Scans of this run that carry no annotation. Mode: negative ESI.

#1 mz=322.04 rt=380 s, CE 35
210.94|100; 302.89|17; 278.98|12; 96.96|6; 174.97|5; 211.95|4

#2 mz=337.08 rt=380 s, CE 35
276.97|100; 175.05|31; 278.09|11; 112.99|3

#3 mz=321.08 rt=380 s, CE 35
210.88|100; 302.93|34; 278.95|21; 175.07|9; 96.90|9; 138.94|6; 304.09|4; 212.04|3

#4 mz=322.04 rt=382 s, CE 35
210.93|100; 302.86|31; 279.09|10; 175.01|8; 304.04|5; 211.98|4; 96.88|4

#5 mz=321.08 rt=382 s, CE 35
211.01|100; 302.90|68; 279.03|25; 175.01|18; 96.96|8; 303.97|6; 138.87|4

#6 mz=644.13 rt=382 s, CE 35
321.99|100; 320.95|43; 302.93|11; 401.68|3

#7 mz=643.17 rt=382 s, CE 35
320.94|100; 302.94|25; 625.01|7

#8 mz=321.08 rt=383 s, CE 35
302.85|100; 210.95|85; 174.99|22; 279.07|16; 304.00|8; 96.85|6; 138.96|4

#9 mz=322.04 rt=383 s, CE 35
210.90|100; 302.87|46; 174.98|12; 279.00|7; 304.00|6; 96.88|4

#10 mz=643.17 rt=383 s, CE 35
320.91|100; 302.98|30; 624.96|3

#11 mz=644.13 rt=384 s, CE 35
320.89|100; 322.02|83; 302.93|26

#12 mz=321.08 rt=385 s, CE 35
302.97|100; 210.93|38; 174.98|26; 279.08|7; 303.97|6; 96.90|3

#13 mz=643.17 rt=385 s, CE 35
320.86|100; 302.87|28; 624.99|4

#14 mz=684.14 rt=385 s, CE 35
362.04|100; 322.01|20; 577.89|7; 578.86|6; 322.98|6; 210.97|4; 663.95|4; 664.93|3

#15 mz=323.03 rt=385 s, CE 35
210.95|100; 303.85|10; 211.96|6; 278.97|5

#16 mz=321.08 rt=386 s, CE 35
302.88|100; 210.94|31; 175.06|28; 303.95|6; 279.01|6

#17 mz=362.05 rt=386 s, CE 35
210.93|100; 211.92|6

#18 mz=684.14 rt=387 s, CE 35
361.97|100; 321.97|12; 211.00|5; 578.98|4; 577.99|4

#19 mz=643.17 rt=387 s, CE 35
320.95|100; 302.95|26; 625.00|12; 595.77|5; 399.98|4; 538.98|4; 625.94|3

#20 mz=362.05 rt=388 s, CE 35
210.92|100; 211.91|6

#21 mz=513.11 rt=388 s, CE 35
494.66|100; 320.92|84; 302.87|6; 362.03|4

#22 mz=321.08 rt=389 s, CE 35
302.84|100; 211.07|27; 174.95|26; 303.94|9; 279.08|5; 274.75|4; 96.96|4

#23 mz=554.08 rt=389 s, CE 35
361.97|100; 535.53|15

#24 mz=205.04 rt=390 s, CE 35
124.90|100; 142.88|25; 125.99|6; 161.07|5; 169.03|3; 116.93|3

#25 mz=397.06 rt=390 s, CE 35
204.96|100

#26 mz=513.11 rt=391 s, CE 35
306.02|100; 494.61|32; 320.98|19; 467.96|11; 307.14|8; 378.02|7; 379.06|7; 190.99|5; 493.51|5; 271.93|4; 408.87|4; 423.45|4; 304.05|3

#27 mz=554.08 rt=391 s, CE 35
362.00|100; 191.05|21; 359.96|7; 360.97|7; 358.89|3

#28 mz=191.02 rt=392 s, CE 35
110.84|100; 172.89|26; 111.96|6

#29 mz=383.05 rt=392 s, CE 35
190.90|100

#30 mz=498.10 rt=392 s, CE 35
190.92|100; 463.00|16; 306.05|12; 272.10|11; 254.15|8; 478.96|6; 336.99|6; 479.83|5; 461.84|4; 463.99|3
